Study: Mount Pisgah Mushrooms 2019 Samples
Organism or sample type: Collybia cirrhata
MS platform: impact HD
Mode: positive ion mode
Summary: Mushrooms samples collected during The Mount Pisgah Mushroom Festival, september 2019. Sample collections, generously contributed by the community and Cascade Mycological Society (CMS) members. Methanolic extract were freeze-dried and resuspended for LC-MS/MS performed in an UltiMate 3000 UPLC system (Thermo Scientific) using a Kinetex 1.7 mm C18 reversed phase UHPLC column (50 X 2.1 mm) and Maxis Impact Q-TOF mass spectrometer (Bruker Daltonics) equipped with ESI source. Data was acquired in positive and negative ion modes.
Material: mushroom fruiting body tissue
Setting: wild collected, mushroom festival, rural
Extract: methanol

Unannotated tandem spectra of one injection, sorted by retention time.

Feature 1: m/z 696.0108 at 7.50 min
(81.000, 6%)
(101.068, 6%)
(115.085, 55%)
(116.089, 4%)
(117.065, 30%)
(173.133, 100%)
(174.136, 11%)
(175.112, 18%)
(185.114, 10%)
(214.137, 12%)
(231.179, 29%)
(233.158, 18%)
(243.160, 5%)
(289.224, 10%)
(347.271, 5%)
(371.232, 6%)
(429.276, 7%)
(487.316, 5%)

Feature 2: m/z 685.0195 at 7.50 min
(81.001, 6%)
(115.085, 46%)
(117.065, 31%)
(173.133, 100%)
(174.136, 14%)
(175.112, 18%)
(185.114, 7%)
(231.179, 24%)
(233.158, 18%)
(289.225, 7%)
(291.203, 5%)
(301.205, 5%)
(371.232, 5%)
(405.314, 5%)
(429.277, 6%)
(487.318, 4%)
(655.492, 17%)
(656.496, 6%)

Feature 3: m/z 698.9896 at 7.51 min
(81.001, 3%)
(115.085, 16%)
(117.064, 4%)
(173.133, 32%)
(174.136, 4%)
(185.114, 6%)
(214.138, 7%)
(231.179, 9%)
(232.182, 2%)
(233.158, 2%)
(243.160, 3%)
(289.225, 2%)
(347.270, 2%)
(369.251, 2%)
(371.232, 4%)
(429.274, 4%)
(487.321, 2%)
(698.990, 100%)

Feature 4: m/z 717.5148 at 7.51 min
(99.052, 4%)
(101.068, 5%)
(115.085, 47%)
(117.064, 39%)
(157.100, 4%)
(173.133, 100%)
(174.136, 11%)
(175.112, 26%)
(185.114, 5%)
(214.137, 8%)
(231.179, 24%)
(232.181, 4%)
(233.158, 23%)
(289.224, 8%)
(291.203, 5%)
(347.269, 4%)
(429.277, 5%)
(599.500, 4%)

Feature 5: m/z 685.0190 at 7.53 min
(81.001, 6%)
(101.068, 6%)
(115.085, 50%)
(116.088, 5%)
(117.064, 29%)
(173.133, 100%)
(174.136, 11%)
(175.112, 17%)
(185.113, 5%)
(231.179, 21%)
(233.158, 18%)
(289.224, 7%)
(291.206, 5%)
(311.206, 4%)
(371.231, 6%)
(429.276, 7%)
(487.321, 4%)
(655.494, 11%)

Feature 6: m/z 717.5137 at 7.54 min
(99.052, 4%)
(101.067, 5%)
(115.085, 47%)
(116.089, 4%)
(117.065, 39%)
(159.116, 4%)
(173.133, 100%)
(174.136, 11%)
(175.112, 24%)
(185.115, 8%)
(214.137, 6%)
(231.179, 27%)
(233.158, 19%)
(289.223, 8%)
(291.204, 6%)
(347.270, 4%)
(371.232, 4%)
(429.276, 4%)

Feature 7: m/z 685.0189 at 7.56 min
(81.000, 5%)
(101.067, 4%)
(115.048, 4%)
(115.085, 49%)
(117.065, 21%)
(173.132, 100%)
(174.136, 10%)
(175.112, 18%)
(185.116, 5%)
(214.139, 4%)
(231.179, 22%)
(233.158, 13%)
(289.224, 7%)
(291.204, 4%)
(311.208, 4%)
(371.233, 6%)
(429.275, 7%)
(655.491, 5%)

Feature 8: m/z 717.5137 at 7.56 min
(101.067, 6%)
(115.049, 5%)
(115.085, 53%)
(116.089, 4%)
(117.065, 40%)
(173.133, 100%)
(174.136, 11%)
(175.112, 24%)
(185.114, 8%)
(214.138, 6%)
(231.179, 25%)
(232.181, 5%)
(233.158, 21%)
(289.224, 7%)
(291.204, 5%)
(347.268, 5%)
(429.277, 4%)
(599.502, 4%)

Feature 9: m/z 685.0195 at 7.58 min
(81.001, 5%)
(115.085, 51%)
(116.089, 4%)
(117.065, 23%)
(159.116, 4%)
(173.133, 100%)
(174.135, 10%)
(175.112, 18%)
(185.114, 8%)
(214.137, 5%)
(231.179, 25%)
(232.181, 4%)
(233.159, 14%)
(289.224, 9%)
(371.231, 7%)
(387.263, 5%)
(429.276, 9%)
(655.501, 4%)

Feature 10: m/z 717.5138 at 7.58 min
(101.068, 5%)
(115.049, 5%)
(115.085, 56%)
(116.089, 4%)
(117.065, 37%)
(173.133, 100%)
(174.136, 12%)
(175.112, 25%)
(185.114, 7%)
(214.138, 8%)
(231.180, 24%)
(233.159, 20%)
(289.224, 9%)
(291.203, 5%)
(347.271, 4%)
(371.232, 4%)
(429.277, 4%)
(599.504, 4%)

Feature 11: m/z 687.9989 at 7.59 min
(101.068, 7%)
(115.050, 4%)
(115.085, 51%)
(117.065, 38%)
(157.101, 3%)
(173.133, 100%)
(174.136, 9%)
(175.112, 19%)
(185.114, 4%)
(231.179, 29%)
(233.159, 17%)
(289.225, 6%)
(291.203, 4%)
(347.270, 4%)
(371.232, 4%)
(429.276, 5%)
(685.437, 9%)
(686.444, 4%)

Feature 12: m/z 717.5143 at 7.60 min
(101.068, 6%)
(115.085, 51%)
(116.089, 6%)
(117.064, 37%)
(173.133, 100%)
(174.136, 11%)
(175.112, 23%)
(185.114, 7%)
(214.137, 7%)
(231.179, 23%)
(233.159, 20%)
(289.224, 6%)
(291.205, 5%)
(347.269, 5%)
(371.231, 5%)
(599.503, 7%)
(621.487, 5%)
(714.466, 6%)

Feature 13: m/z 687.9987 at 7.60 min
(101.068, 7%)
(115.050, 4%)
(115.085, 59%)
(117.064, 34%)
(173.133, 100%)
(174.136, 8%)
(175.112, 21%)
(185.114, 4%)
(214.136, 5%)
(231.179, 26%)
(233.158, 17%)
(289.225, 9%)
(291.202, 6%)
(347.272, 4%)
(429.276, 4%)
(575.499, 6%)
(685.435, 13%)
(686.444, 9%)

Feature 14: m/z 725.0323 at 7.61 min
(81.000, 5%)
(115.085, 50%)
(117.064, 26%)
(173.133, 100%)
(174.136, 10%)
(175.111, 20%)
(185.114, 16%)
(214.137, 14%)
(231.179, 30%)
(232.183, 6%)
(233.158, 15%)
(243.159, 8%)
(272.183, 6%)
(289.224, 9%)
(347.270, 6%)
(371.230, 5%)
(429.277, 7%)
(685.437, 5%)

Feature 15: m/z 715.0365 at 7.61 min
(99.052, 6%)
(115.048, 5%)
(115.085, 50%)
(116.089, 5%)
(117.065, 37%)
(173.133, 100%)
(174.136, 9%)
(175.112, 27%)
(185.114, 8%)
(231.179, 25%)
(233.159, 19%)
(289.224, 8%)
(377.221, 5%)
(545.344, 13%)
(575.503, 7%)
(599.501, 10%)
(621.486, 7%)
(713.462, 32%)

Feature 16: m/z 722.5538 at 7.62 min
(81.000, 5%)
(101.068, 4%)
(115.085, 47%)
(117.064, 25%)
(173.133, 100%)
(174.136, 12%)
(175.112, 16%)
(185.114, 12%)
(214.138, 12%)
(231.179, 31%)
(232.183, 5%)
(233.158, 16%)
(243.161, 6%)
(289.225, 9%)
(291.205, 5%)
(347.269, 5%)
(429.277, 8%)
(621.481, 5%)

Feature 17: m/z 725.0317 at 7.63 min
(81.001, 6%)
(101.068, 6%)
(115.085, 49%)
(116.088, 6%)
(117.065, 29%)
(173.133, 100%)
(174.136, 12%)
(175.112, 19%)
(185.114, 13%)
(214.137, 17%)
(231.179, 34%)
(232.183, 6%)
(233.158, 18%)
(243.160, 8%)
(289.224, 10%)
(291.203, 5%)
(347.269, 5%)
(429.277, 8%)

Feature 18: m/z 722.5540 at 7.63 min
(101.068, 6%)
(115.085, 48%)
(117.064, 25%)
(173.133, 100%)
(174.136, 11%)
(175.112, 17%)
(185.114, 13%)
(214.137, 13%)
(231.179, 32%)
(232.181, 4%)
(233.158, 15%)
(243.161, 7%)
(289.224, 10%)
(291.203, 4%)
(347.269, 6%)
(371.231, 5%)
(429.276, 6%)
(487.320, 5%)

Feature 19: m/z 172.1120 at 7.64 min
(84.045, 5%)
(100.083, 68%)
(128.117, 6%)
(172.111, 100%)

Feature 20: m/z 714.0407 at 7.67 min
(101.068, 6%)
(115.085, 45%)
(117.065, 29%)
(159.116, 5%)
(173.133, 100%)
(174.137, 11%)
(175.111, 21%)
(185.114, 9%)
(231.179, 20%)
(233.158, 16%)
(289.225, 8%)
(371.233, 7%)
(377.221, 10%)
(429.282, 5%)
(545.343, 11%)
(575.503, 9%)
(599.503, 15%)
(600.503, 5%)

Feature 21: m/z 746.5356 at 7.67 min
(101.067, 6%)
(115.049, 4%)
(115.085, 43%)
(116.088, 5%)
(117.065, 33%)
(157.100, 4%)
(173.133, 100%)
(174.136, 12%)
(175.112, 23%)
(185.115, 10%)
(214.138, 7%)
(231.179, 25%)
(232.180, 5%)
(233.159, 20%)
(289.224, 9%)
(291.205, 7%)
(371.231, 4%)
(429.277, 5%)

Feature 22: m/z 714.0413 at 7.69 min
(81.000, 5%)
(101.068, 6%)
(115.085, 50%)
(117.065, 25%)
(173.133, 100%)
(174.136, 11%)
(175.112, 14%)
(185.115, 6%)
(231.179, 24%)
(232.184, 6%)
(233.159, 14%)
(289.225, 7%)
(369.255, 5%)
(371.230, 6%)
(429.275, 6%)
(545.347, 10%)
(575.502, 6%)
(599.503, 9%)

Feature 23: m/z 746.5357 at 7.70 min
(101.068, 4%)
(115.085, 49%)
(116.088, 4%)
(117.065, 34%)
(159.115, 4%)
(173.133, 100%)
(174.136, 10%)
(175.112, 23%)
(185.114, 7%)
(214.137, 7%)
(231.179, 24%)
(232.182, 4%)
(233.159, 18%)
(243.160, 4%)
(289.225, 8%)
(291.203, 5%)
(347.269, 6%)
(371.233, 4%)

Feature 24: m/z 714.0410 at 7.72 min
(81.000, 5%)
(101.068, 6%)
(115.085, 50%)
(117.065, 26%)
(173.133, 100%)
(174.135, 11%)
(175.112, 19%)
(185.114, 9%)
(214.137, 4%)
(231.179, 26%)
(233.158, 16%)
(289.225, 10%)
(347.269, 6%)
(369.254, 4%)
(371.233, 7%)
(429.275, 6%)
(545.340, 10%)
(599.503, 8%)

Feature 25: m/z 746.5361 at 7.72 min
(81.001, 3%)
(101.068, 5%)
(115.085, 46%)
(116.089, 4%)
(117.065, 32%)
(157.100, 4%)
(173.133, 100%)
(174.136, 11%)
(175.112, 22%)
(185.114, 9%)
(214.137, 9%)
(231.179, 25%)
(232.184, 4%)
(233.158, 19%)
(289.224, 7%)
(291.204, 5%)
(347.269, 4%)
(429.276, 5%)

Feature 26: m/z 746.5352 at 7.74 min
(99.052, 4%)
(101.068, 5%)
(115.085, 47%)
(117.065, 35%)
(159.116, 4%)
(173.132, 100%)
(174.136, 12%)
(175.112, 23%)
(185.114, 8%)
(214.137, 10%)
(231.179, 27%)
(232.182, 4%)
(233.159, 21%)
(243.161, 4%)
(289.224, 9%)
(291.203, 6%)
(347.269, 4%)
(371.232, 5%)

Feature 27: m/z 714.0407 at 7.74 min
(81.000, 5%)
(115.085, 48%)
(117.065, 26%)
(173.132, 100%)
(174.135, 9%)
(175.112, 14%)
(185.113, 7%)
(214.139, 5%)
(231.179, 22%)
(233.157, 15%)
(289.224, 8%)
(369.252, 4%)
(371.232, 5%)
(377.217, 4%)
(429.275, 7%)
(485.336, 5%)
(545.342, 10%)
(599.501, 6%)

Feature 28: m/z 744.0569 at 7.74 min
(81.000, 4%)
(101.067, 6%)
(115.049, 4%)
(115.085, 43%)
(117.065, 36%)
(173.132, 100%)
(174.136, 10%)
(175.112, 23%)
(185.114, 8%)
(214.137, 8%)
(231.179, 29%)
(233.158, 19%)
(289.225, 7%)
(291.202, 6%)
(347.270, 4%)
(349.248, 4%)
(429.277, 4%)
(741.447, 4%)

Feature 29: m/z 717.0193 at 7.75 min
(101.069, 5%)
(115.048, 4%)
(115.085, 52%)
(117.065, 34%)
(159.115, 5%)
(173.133, 100%)
(174.134, 7%)
(175.112, 22%)
(231.178, 27%)
(233.158, 20%)
(289.224, 7%)
(291.205, 6%)
(347.270, 4%)
(429.274, 5%)
(599.501, 6%)
(621.484, 5%)
(713.461, 10%)
(714.465, 10%)

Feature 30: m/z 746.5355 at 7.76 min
(101.068, 6%)
(115.085, 56%)
(116.088, 5%)
(117.065, 40%)
(159.116, 4%)
(173.133, 100%)
(174.136, 13%)
(175.112, 26%)
(185.114, 9%)
(214.138, 8%)
(231.179, 25%)
(232.183, 5%)
(233.158, 19%)
(243.159, 4%)
(289.225, 6%)
(291.203, 6%)
(347.271, 4%)
(429.277, 6%)

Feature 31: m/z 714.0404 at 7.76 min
(81.000, 6%)
(101.068, 5%)
(115.085, 42%)
(117.065, 23%)
(173.132, 100%)
(174.136, 13%)
(175.112, 15%)
(231.178, 28%)
(233.158, 15%)
(289.224, 8%)
(371.231, 7%)
(377.220, 6%)
(429.274, 7%)
(487.324, 5%)
(545.345, 10%)
(599.503, 9%)
(711.516, 13%)
(712.524, 9%)

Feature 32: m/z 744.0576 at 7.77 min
(81.000, 4%)
(101.068, 5%)
(115.049, 4%)
(115.085, 48%)
(117.064, 37%)
(159.116, 4%)
(173.133, 100%)
(174.136, 11%)
(175.113, 21%)
(185.114, 8%)
(214.137, 6%)
(231.179, 23%)
(233.158, 20%)
(289.224, 7%)
(291.204, 5%)
(347.269, 4%)
(429.276, 4%)
(741.445, 4%)

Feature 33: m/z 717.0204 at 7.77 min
(101.068, 8%)
(115.085, 46%)
(117.064, 37%)
(173.133, 100%)
(174.135, 8%)
(175.112, 21%)
(185.114, 4%)
(231.179, 25%)
(233.158, 19%)
(289.224, 6%)
(347.270, 5%)
(377.219, 5%)
(545.344, 5%)
(599.503, 8%)
(621.481, 7%)
(713.464, 14%)
(714.465, 16%)
(715.470, 5%)

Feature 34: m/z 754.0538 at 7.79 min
(115.085, 48%)
(116.088, 6%)
(117.065, 30%)
(173.133, 100%)
(174.136, 12%)
(175.112, 18%)
(184.054, 6%)
(185.114, 14%)
(214.138, 16%)
(231.179, 30%)
(232.183, 8%)
(233.159, 14%)
(243.160, 9%)
(289.225, 11%)
(291.205, 5%)
(347.270, 5%)
(371.232, 7%)
(754.051, 7%)

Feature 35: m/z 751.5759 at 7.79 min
(81.000, 5%)
(101.068, 6%)
(115.085, 49%)
(117.065, 26%)
(173.132, 100%)
(174.136, 12%)
(175.112, 18%)
(185.114, 15%)
(214.137, 15%)
(231.179, 33%)
(232.181, 5%)
(233.159, 17%)
(243.159, 6%)
(272.185, 6%)
(289.225, 11%)
(347.271, 5%)
(371.232, 6%)
(429.275, 8%)

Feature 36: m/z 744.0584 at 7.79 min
(99.053, 4%)
(101.068, 5%)
(115.085, 49%)
(117.065, 31%)
(173.133, 100%)
(174.136, 9%)
(175.112, 23%)
(185.114, 5%)
(214.138, 4%)
(231.178, 21%)
(233.158, 18%)
(289.224, 8%)
(347.269, 6%)
(371.233, 5%)
(576.494, 4%)
(578.510, 5%)
(741.452, 8%)
(741.537, 5%)

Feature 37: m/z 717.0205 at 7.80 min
(101.068, 10%)
(115.085, 63%)
(117.064, 38%)
(173.133, 100%)
(174.137, 10%)
(175.112, 31%)
(231.179, 33%)
(233.159, 23%)
(289.225, 9%)
(377.220, 8%)
(545.340, 15%)
(599.502, 19%)
(621.486, 19%)
(713.463, 28%)
(713.531, 15%)
(714.464, 27%)
(714.527, 11%)
(715.472, 8%)

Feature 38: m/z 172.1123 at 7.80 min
(97.035, 5%)
(100.085, 58%)
(172.112, 100%)

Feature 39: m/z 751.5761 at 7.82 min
(81.001, 5%)
(101.068, 5%)
(115.085, 49%)
(117.064, 25%)
(173.133, 100%)
(174.136, 11%)
(175.112, 16%)
(185.115, 13%)
(214.138, 16%)
(231.179, 34%)
(232.183, 5%)
(233.158, 16%)
(243.160, 9%)
(272.183, 5%)
(289.225, 10%)
(347.269, 6%)
(371.232, 5%)
(429.273, 6%)

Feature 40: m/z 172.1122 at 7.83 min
(70.033, 5%)
(100.084, 61%)
(101.086, 5%)
(172.113, 100%)

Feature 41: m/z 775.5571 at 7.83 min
(101.068, 7%)
(115.048, 4%)
(115.085, 48%)
(117.065, 33%)
(159.115, 6%)
(173.133, 100%)
(174.135, 12%)
(175.112, 28%)
(185.115, 10%)
(214.138, 10%)
(231.179, 29%)
(232.181, 5%)
(233.158, 21%)
(243.161, 5%)
(289.228, 7%)
(291.205, 5%)
(347.268, 6%)
(661.483, 6%)

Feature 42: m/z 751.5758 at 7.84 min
(81.000, 5%)
(101.068, 6%)
(115.085, 47%)
(117.065, 24%)
(173.133, 100%)
(174.136, 11%)
(175.112, 17%)
(185.114, 17%)
(214.138, 16%)
(231.179, 33%)
(232.182, 6%)
(233.158, 18%)
(243.160, 9%)
(272.182, 5%)
(289.224, 11%)
(347.268, 7%)
(371.231, 6%)
(429.277, 6%)

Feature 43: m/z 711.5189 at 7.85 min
(191.087, 1%)
(337.262, 2%)
(343.214, 8%)
(357.231, 3%)
(375.241, 2%)
(377.226, 3%)
(377.258, 3%)
(433.299, 2%)
(545.344, 4%)
(546.348, 2%)
(599.500, 2%)
(607.394, 1%)
(611.466, 1%)
(679.492, 24%)
(680.495, 12%)
(681.501, 5%)
(682.510, 1%)
(711.519, 100%)

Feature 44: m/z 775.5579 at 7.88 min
(101.068, 4%)
(115.048, 4%)
(115.085, 48%)
(116.090, 5%)
(117.064, 37%)
(159.116, 4%)
(173.133, 100%)
(174.136, 11%)
(175.112, 21%)
(185.114, 9%)
(214.137, 9%)
(231.179, 27%)
(233.158, 22%)
(289.225, 9%)
(291.205, 5%)
(347.268, 5%)
(371.233, 4%)
(429.278, 4%)

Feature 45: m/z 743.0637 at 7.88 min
(115.085, 45%)
(116.089, 4%)
(117.064, 21%)
(159.115, 4%)
(173.133, 100%)
(174.136, 13%)
(175.112, 13%)
(185.114, 6%)
(214.137, 4%)
(231.180, 27%)
(232.181, 5%)
(233.159, 19%)
(289.224, 8%)
(371.231, 6%)
(429.278, 6%)
(487.324, 5%)
(741.451, 16%)
(741.537, 7%)

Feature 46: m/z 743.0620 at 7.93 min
(81.001, 7%)
(101.069, 6%)
(115.085, 47%)
(116.088, 5%)
(117.064, 24%)
(173.133, 100%)
(174.135, 14%)
(175.112, 21%)
(185.114, 5%)
(214.137, 4%)
(231.179, 27%)
(233.159, 20%)
(289.224, 11%)
(347.269, 5%)
(429.276, 9%)
(449.299, 6%)
(741.456, 12%)
(741.532, 8%)

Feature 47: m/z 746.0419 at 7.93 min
(99.052, 4%)
(101.067, 5%)
(115.048, 5%)
(115.085, 50%)
(117.065, 31%)
(157.098, 5%)
(159.115, 4%)
(173.133, 100%)
(174.135, 9%)
(175.112, 21%)
(185.113, 4%)
(231.179, 24%)
(233.159, 18%)
(289.225, 8%)
(291.205, 6%)
(429.276, 4%)
(743.457, 4%)
(743.531, 5%)

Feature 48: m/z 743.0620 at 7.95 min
(81.000, 4%)
(101.068, 6%)
(115.085, 42%)
(117.065, 22%)
(173.132, 100%)
(174.134, 10%)
(175.112, 13%)
(185.112, 8%)
(214.136, 5%)
(231.179, 25%)
(233.158, 19%)
(289.224, 7%)
(369.253, 4%)
(371.229, 8%)
(429.276, 7%)
(487.319, 7%)
(741.443, 14%)
(741.530, 9%)

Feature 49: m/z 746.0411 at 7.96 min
(101.066, 5%)
(115.085, 45%)
(117.064, 35%)
(159.115, 4%)
(173.132, 100%)
(174.135, 6%)
(175.112, 24%)
(231.179, 26%)
(233.158, 20%)
(289.224, 8%)
(291.203, 5%)
(347.268, 3%)
(405.313, 3%)
(429.277, 3%)
(743.458, 5%)
(743.526, 7%)
(744.533, 4%)

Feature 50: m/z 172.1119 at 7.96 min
(97.036, 3%)
(100.083, 58%)
(101.087, 4%)
(115.048, 3%)
(128.118, 3%)
(172.112, 100%)

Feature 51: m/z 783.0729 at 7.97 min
(81.001, 6%)
(115.085, 43%)
(117.065, 29%)
(159.116, 6%)
(173.132, 89%)
(174.135, 15%)
(175.112, 13%)
(184.053, 100%)
(185.114, 13%)
(214.137, 13%)
(231.179, 28%)
(233.158, 17%)
(243.160, 8%)
(289.225, 10%)
(347.269, 6%)
(405.310, 5%)
(429.274, 6%)
(783.074, 6%)

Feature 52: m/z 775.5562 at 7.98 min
(101.068, 8%)
(115.049, 5%)
(115.085, 48%)
(117.064, 36%)
(157.100, 5%)
(173.133, 100%)
(174.136, 10%)
(175.112, 19%)
(185.113, 9%)
(214.137, 6%)
(231.179, 28%)
(233.158, 23%)
(289.224, 9%)
(291.203, 7%)
(347.268, 7%)
(371.232, 4%)
(429.274, 5%)
(759.461, 4%)

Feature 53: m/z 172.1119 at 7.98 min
(100.083, 83%)
(101.087, 5%)
(128.119, 4%)
(172.112, 100%)

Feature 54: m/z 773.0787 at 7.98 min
(81.002, 5%)
(101.067, 7%)
(115.085, 53%)
(116.087, 4%)
(117.064, 35%)
(173.132, 100%)
(174.136, 9%)
(175.112, 16%)
(185.113, 13%)
(214.137, 6%)
(231.179, 21%)
(232.180, 4%)
(233.159, 21%)
(289.224, 6%)
(291.203, 4%)
(347.269, 7%)
(371.233, 4%)
(429.278, 6%)

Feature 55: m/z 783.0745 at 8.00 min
(81.000, 6%)
(101.068, 6%)
(115.085, 49%)
(117.064, 27%)
(173.132, 100%)
(174.135, 11%)
(175.112, 16%)
(184.053, 54%)
(185.114, 15%)
(214.137, 18%)
(231.179, 32%)
(232.181, 6%)
(233.158, 17%)
(243.161, 9%)
(289.223, 10%)
(347.268, 7%)
(429.275, 7%)
(783.076, 8%)

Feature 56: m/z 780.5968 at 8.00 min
(81.000, 6%)
(115.085, 45%)
(117.064, 26%)
(173.132, 100%)
(174.135, 13%)
(175.112, 15%)
(184.053, 45%)
(185.114, 14%)
(214.137, 14%)
(231.179, 32%)
(232.181, 5%)
(233.158, 18%)
(243.161, 8%)
(272.182, 5%)
(289.224, 11%)
(347.269, 8%)
(369.251, 5%)
(429.275, 5%)

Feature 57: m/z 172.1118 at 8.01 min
(71.054, 3%)
(72.051, 4%)
(97.034, 3%)
(100.084, 91%)
(115.052, 4%)
(172.113, 100%)

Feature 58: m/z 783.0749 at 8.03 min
(81.001, 5%)
(101.068, 6%)
(115.085, 52%)
(117.065, 27%)
(173.133, 100%)
(174.136, 13%)
(175.112, 16%)
(184.054, 28%)
(185.114, 16%)
(214.137, 17%)
(231.179, 30%)
(233.158, 16%)
(243.160, 9%)
(272.182, 5%)
(289.225, 11%)
(347.269, 6%)
(429.277, 7%)
(783.072, 7%)

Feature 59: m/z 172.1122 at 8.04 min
(71.016, 3%)
(85.036, 4%)
(98.068, 3%)
(100.084, 47%)
(101.085, 5%)
(110.039, 3%)
(172.112, 100%)

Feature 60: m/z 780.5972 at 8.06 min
(81.001, 5%)
(115.085, 51%)
(117.065, 26%)
(173.133, 100%)
(174.136, 10%)
(175.112, 17%)
(184.053, 16%)
(185.114, 18%)
(214.138, 18%)
(231.179, 33%)
(232.182, 5%)
(233.158, 15%)
(243.160, 8%)
(272.183, 5%)
(289.224, 12%)
(347.269, 6%)
(371.231, 5%)
(429.277, 6%)

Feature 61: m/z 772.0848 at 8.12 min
(115.085, 47%)
(117.064, 23%)
(173.133, 100%)
(174.135, 11%)
(175.113, 18%)
(185.115, 7%)
(214.137, 10%)
(231.179, 30%)
(233.160, 14%)
(289.222, 10%)
(291.202, 5%)
(347.269, 5%)
(371.231, 9%)
(427.296, 6%)
(429.276, 8%)
(487.326, 5%)
(739.428, 6%)
(769.591, 10%)

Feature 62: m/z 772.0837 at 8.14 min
(101.068, 9%)
(115.085, 55%)
(117.064, 27%)
(173.133, 100%)
(174.137, 12%)
(175.111, 20%)
(185.114, 11%)
(214.139, 6%)
(231.180, 29%)
(232.180, 5%)
(233.158, 25%)
(289.226, 5%)
(405.312, 6%)
(429.276, 7%)
(639.490, 6%)
(739.432, 7%)
(769.580, 8%)
(770.580, 7%)

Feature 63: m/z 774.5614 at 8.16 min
(101.068, 6%)
(115.086, 44%)
(117.064, 28%)
(173.132, 100%)
(174.134, 7%)
(175.113, 15%)
(185.113, 6%)
(231.178, 20%)
(233.160, 23%)
(289.224, 6%)
(291.201, 5%)
(347.268, 6%)
(371.229, 5%)
(405.311, 4%)
(639.495, 20%)
(640.495, 8%)
(661.482, 7%)
(771.662, 5%)

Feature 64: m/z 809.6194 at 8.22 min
(81.001, 5%)
(101.068, 6%)
(115.085, 54%)
(117.065, 28%)
(173.133, 100%)
(174.136, 10%)
(175.112, 15%)
(185.114, 17%)
(214.138, 21%)
(231.179, 34%)
(233.158, 19%)
(243.160, 12%)
(289.225, 13%)
(291.205, 5%)
(347.270, 7%)
(429.280, 6%)
(639.496, 16%)
(640.500, 6%)

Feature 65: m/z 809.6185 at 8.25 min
(81.000, 5%)
(115.085, 47%)
(117.064, 27%)
(173.133, 100%)
(174.136, 10%)
(175.112, 19%)
(185.114, 16%)
(214.137, 19%)
(231.179, 37%)
(233.158, 18%)
(243.160, 8%)
(272.184, 7%)
(289.224, 14%)
(291.205, 5%)
(347.269, 7%)
(371.232, 5%)
(429.276, 7%)
(639.496, 8%)

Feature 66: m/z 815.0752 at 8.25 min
(81.000, 4%)
(115.085, 19%)
(117.065, 5%)
(173.133, 41%)
(174.136, 3%)
(185.114, 10%)
(214.137, 11%)
(231.179, 12%)
(233.158, 3%)
(243.160, 6%)
(272.183, 4%)
(289.225, 5%)
(371.232, 3%)
(429.274, 4%)
(812.097, 6%)
(812.601, 7%)
(813.098, 4%)
(815.076, 100%)

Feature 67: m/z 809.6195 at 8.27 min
(81.000, 5%)
(101.068, 6%)
(115.085, 46%)
(117.065, 25%)
(173.133, 100%)
(174.136, 13%)
(175.112, 16%)
(185.115, 17%)
(214.137, 17%)
(231.179, 32%)
(233.159, 15%)
(243.161, 10%)
(272.183, 5%)
(289.225, 12%)
(347.270, 7%)
(371.233, 5%)
(429.274, 6%)
(639.498, 5%)

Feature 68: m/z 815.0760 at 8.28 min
(81.001, 3%)
(115.085, 16%)
(117.065, 5%)
(173.133, 36%)
(174.137, 4%)
(185.114, 9%)
(214.138, 12%)
(231.179, 11%)
(233.159, 3%)
(243.161, 5%)
(272.183, 4%)
(289.225, 4%)
(371.231, 3%)
(429.275, 4%)
(812.097, 6%)
(812.598, 9%)
(813.100, 4%)
(815.076, 100%)

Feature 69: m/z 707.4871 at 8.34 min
(90.023, 3%)
(303.218, 3%)
(337.265, 7%)
(359.252, 3%)
(495.269, 6%)
(496.260, 3%)
(551.327, 6%)
(607.392, 8%)
(639.496, 100%)
(640.500, 56%)
(641.502, 12%)
(663.451, 4%)
(664.465, 3%)
(705.609, 3%)

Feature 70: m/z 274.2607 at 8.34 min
(88.045, 7%)
(102.064, 4%)
(106.058, 10%)
(117.046, 3%)
(155.062, 3%)
(179.066, 2%)
(212.222, 3%)
(215.098, 2%)
(218.090, 3%)
(230.123, 4%)
(230.229, 2%)
(233.115, 4%)
(254.234, 10%)
(256.250, 18%)
(257.251, 3%)
(274.260, 100%)

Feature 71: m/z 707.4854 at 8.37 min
(337.262, 4%)
(437.184, 4%)
(495.262, 34%)
(496.263, 4%)
(551.326, 24%)
(552.331, 17%)
(607.393, 27%)
(608.398, 9%)
(639.497, 100%)
(640.496, 56%)
(641.497, 7%)
(643.516, 4%)
(663.456, 32%)
(664.455, 10%)
(665.467, 3%)
(704.561, 4%)
(704.600, 6%)
(705.599, 29%)

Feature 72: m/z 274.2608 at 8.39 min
(88.047, 5%)
(102.064, 5%)
(106.061, 8%)
(184.962, 2%)
(191.066, 2%)
(217.060, 2%)
(230.124, 4%)
(231.234, 2%)
(255.233, 2%)
(256.247, 11%)
(257.252, 4%)
(272.131, 2%)
(274.260, 100%)

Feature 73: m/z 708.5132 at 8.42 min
(439.197, 11%)
(495.264, 85%)
(496.268, 24%)
(497.269, 7%)
(551.326, 93%)
(552.330, 40%)
(553.335, 8%)
(607.390, 100%)
(608.394, 43%)
(609.394, 10%)
(639.497, 4%)
(663.452, 74%)
(664.456, 42%)
(665.461, 9%)
(708.510, 4%)

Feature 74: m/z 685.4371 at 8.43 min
(553.331, 1%)
(685.436, 100%)
